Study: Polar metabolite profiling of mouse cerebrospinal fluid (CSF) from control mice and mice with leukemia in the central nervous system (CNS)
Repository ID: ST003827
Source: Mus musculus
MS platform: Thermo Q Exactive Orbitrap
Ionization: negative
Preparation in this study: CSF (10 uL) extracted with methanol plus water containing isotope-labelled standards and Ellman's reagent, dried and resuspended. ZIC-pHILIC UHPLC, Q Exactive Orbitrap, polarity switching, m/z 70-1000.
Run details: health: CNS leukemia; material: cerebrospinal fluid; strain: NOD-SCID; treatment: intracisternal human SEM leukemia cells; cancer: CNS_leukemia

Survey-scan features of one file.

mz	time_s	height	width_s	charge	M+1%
395.023	301	1.7e6	5	-	-
307.004	302	2.7e6	16	-	-
232.986	303	2.7e6	7	-	-
229.016	303	2.5e6	10	-	-
394.901	303	2.0e6	5	-	-
212.018	303	1.7e6	8	-	-
228.951	303	1.6e6	6	-	-
243.990	303	1.5e6	14	-	-
307.130	303	1.4e6	8	-	-
791.000	304	4.2e6	10	-	-
812.923	304	3.4e6	24	-	-
225.997	304	3.3e6	12	-	-
94.996	304	1.9e6	11	-	-
226.009	306	3.0e6	12	-	-
310.977	306	2.3e6	16	-	-
243.985	306	2.2e6	6	-	-
244.008	306	1.7e6	8	-	-
257.869	309	5.4e6	22	-	-
212.984	309	4.1e6	25	-	-
214.987	309	3.8e6	62	-	-
174.002	309	3.5e6	41	-	-
112.987	309	2.9e6	27	-	-
91.040	309	2.6e6	11	-	-
128.035	309	2.2e6	6	-	-
278.999	309	2.2e6	11	-	-
205.974	309	1.8e6	6	-	-
310.987	309	1.4e6	5	-	-
258.028	309	1.4e6	10	-	-
303.984	310	5.9e5	6	-	-
82.996	311	3.1e6	10	-	-
230.995	311	2.7e6	22	-	-
305.979	311	2.1e6	10	-	-
350.954	312	2.5e6	7	-	-
234.970	312	2.4e6	13	-	-
258.095	314	4.5e6	13	-	-
229.993	314	2.9e6	5	-	-
257.955	314	2.8e6	7	-	-
78.906	314	2.2e6	41	-	-
396.934	314	2.0e6	14	-	-
307.000	315	2.2e6	13	-	-
138.989	315	4.4e6	10	-	-
177.979	315	3.0e6	8	-	-
233.976	315	2.4e6	13	-	-
154.993	317	3.5e6	10	-	-
228.996	317	1.6e6	8	-	-
258.004	319	4.0e6	13	-	-
309.993	319	2.3e6	3	-	-
154.003	320	3.8e6	21	-	-
394.909	320	2.5e6	11	-	-
201.002	322	3.5e6	19	-	-
261.989	322	2.4e6	20	-	-
156.996	322	2.0e6	6	-	-
302.015	322	2.0e6	8	-	-
322.989	322	1.7e6	22	-	-
129.019	323	5.3e6	21	-	-
345.002	323	3.4e6	33	-	-
229.993	323	2.6e6	3	-	-
229.016	323	2.4e6	13	-	-
303.007	323	1.8e6	5	-	-
139.985	325	3.3e6	41	-	-
256.974	325	3.1e6	14	-	-
156.001	325	3.0e6	13	-	-
261.600	326	1.5e6	108	-	-
275.013	326	7.9e5	6	-	-
257.872	326	5.7e6	17	-	-
395.008	326	5.2e6	48	-	-
205.974	326	2.3e6	6	-	-
306.842	326	1.2e6	8	-	-
258.090	328	4.2e6	7	-	-
310.977	328	2.7e6	10	-	-
394.878	328	2.2e6	4	-	-
243.985	328	2.0e6	7	-	-
154.996	330	5.1e6	17	-	-
232.993	330	4.6e6	5	-	-
88.105	330	3.5e6	90	-	-
198.002	330	3.3e6	24	-	-
262.983	330	2.4e6	19	-	-
91.700	330	2.3e6	13	-	-
156.996	330	1.9e6	13	-	-
303.984	330	1.5e6	5	-	-
399.961	330	1.4e6	5	-	-
270.998	331	4.9e6	3	-	-
257.935	331	2.2e6	7	-	-
394.916	333	4.2e6	29	-	-
322.989	333	2.6e6	7	-	-
395.008	334	5.2e6	17	-	-
111.994	334	3.5e6	16	-	-
307.128	334	1.6e6	3	-	-
261.973	336	5.5e6	6	-	-
395.180	336	5.4e6	27	-	-
177.979	336	4.6e6	29	-	-
225.997	336	3.8e6	6	-	-
214.987	336	3.0e6	17	-	-
395.055	336	2.1e6	8	-	-
87.995	338	5.7e6	43	-	-
88.107	338	3.3e6	46	-	-
348.012	338	2.7e6	21	-	-
88.108	338	2.3e6	11	-	-
134.007	338	2.3e6	11	-	-
244.008	338	2.2e6	5	-	-
88.218	338	1.6e6	6	-	-
275.973	339	5.8e6	5	-	-
791.000	339	5.6e6	32	-	-
262.989	339	5.4e6	16	-	-
257.870	339	5.0e6	5	-	-
164.989	339	3.5e6	27	-	-
214.995	339	2.8e6	10	-	-
123.986	339	2.7e6	10	-	-
228.979	341	4.8e6	7	-	-
278.999	341	2.6e6	6	-	-
258.004	341	2.6e6	5	-	-
309.993	341	2.2e6	5	-	-
259.963	342	5.3e5	6	-	-
307.004	342	3.2e6	16	-	-
201.002	342	3.0e6	14	-	-
689.027	344	1.8e6	13	-	-
103.040	344	3.9e6	78	-	-
174.002	344	2.9e6	8	-	-
212.984	344	2.9e6	8	-	-
561.991	344	2.3e6	6	-	-
233.977	344	1.8e6	6	-	-
394.901	344	1.8e6	6	-	-
198.015	346	3.3e6	6	-	-
205.974	346	2.9e6	10	-	-
319.004	346	2.6e6	8	-	-
305.978	346	2.4e6	10	-	-
322.989	346	1.6e6	17	-	-
258.999	346	1.4e6	8	-	-
194.011	347	2.4e6	5	-	-
270.026	347	1.8e6	5	-	-
395.016	349	3.0e6	25	-	-
154.996	349	2.7e6	10	-	-
257.959	349	2.4e6	3	-	-
394.908	349	2.1e6	11	-	-
258.977	349	1.7e6	7	-	-
261.989	349	1.4e6	11	-	-
588.039	349	1.2e6	8	-	-
145.014	350	3.2e6	6	-	-
395.169	350	3.0e6	10	-	-
130.051	350	1.7e6	6	-	-
243.990	350	1.1e6	6	-	-
275.041	350	8.9e5	10	-	-
395.995	352	2.8e6	24	-	-
335.017	352	1.6e6	10	-	-
94.981	353	5.3e6	19	-	-
302.015	353	6.9e5	11	-	-
247.063	355	4.8e6	10	-	-
80.965	355	3.8e6	16	-	-
395.942	355	1.9e6	5	-	-
270.043	355	1.7e6	13	-	-
271.046	355	9.2e5	8	-	-
230.009	355	7.8e5	8	-	-
137.105	357	5.5e6	19	-	-
394.751	357	3.0e6	4	-	-
241.036	357	2.3e6	12	-	-
246.067	357	1.5e6	8	-	-
89.047	357	1.2e6	14	-	-
270.062	357	1.2e6	12	-	-
96.970	357	1.2e6	6	-	-
89.002	357	1.1e6	8	-	-
275.004	357	7.6e5	5	-	-
91.700	357	6.2e5	6	-	-
258.094	358	1.1e6	6	-	-
274.000	358	9.0e5	8	-	-
146.046	358	8.3e5	21	-	-
323.981	358	8.1e5	8	-	-
153.992	360	2.4e6	11	-	-
395.023	360	1.4e6	6	-	-
795.939	360	9.0e5	13	-	-
625.952	361	2.8e6	57	-	-
197.977	361	1.4e6	8	-	-
165.041	361	1.0e6	10	-	-
229.083	361	6.0e5	13	-	-
348.012	361	5.9e5	5	-	-
403.069	361	5.5e5	13	-	-
395.941	363	2.1e6	15	-	-
261.062	363	1.6e6	13	-	-
396.934	363	1.4e6	19	-	-
181.992	363	1.1e6	10	-	-
124.040	363	8.8e5	11	-	-
145.014	365	5.8e6	19	-	-
245.030	365	3.1e6	35	-	-
416.947	365	2.8e6	21	-	-
217.020	365	2.1e6	25	-	-
394.762	365	2.0e6	16	-	-
122.025	365	8.8e5	16	-	-
261.974	365	8.1e5	12	-	-
73.029	365	7.6e5	11	-	-
394.886	365	5.5e5	4	-	-
99.009	368	2.1e6	35	-	-
316.040	368	2.0e6	37	-	-
278.999	368	7.5e5	19	-	-
155.035	368	5.9e5	10	-	-
244.008	368	4.8e5	11	-	-
626.954	369	7.1e5	32	-	-
245.015	369	3.6e6	38	-	-
760.968	369	3.0e6	43	-	-
289.037	369	2.2e6	35	-	-
394.908	369	1.3e6	11	-	-
160.062	369	9.6e5	27	-	-
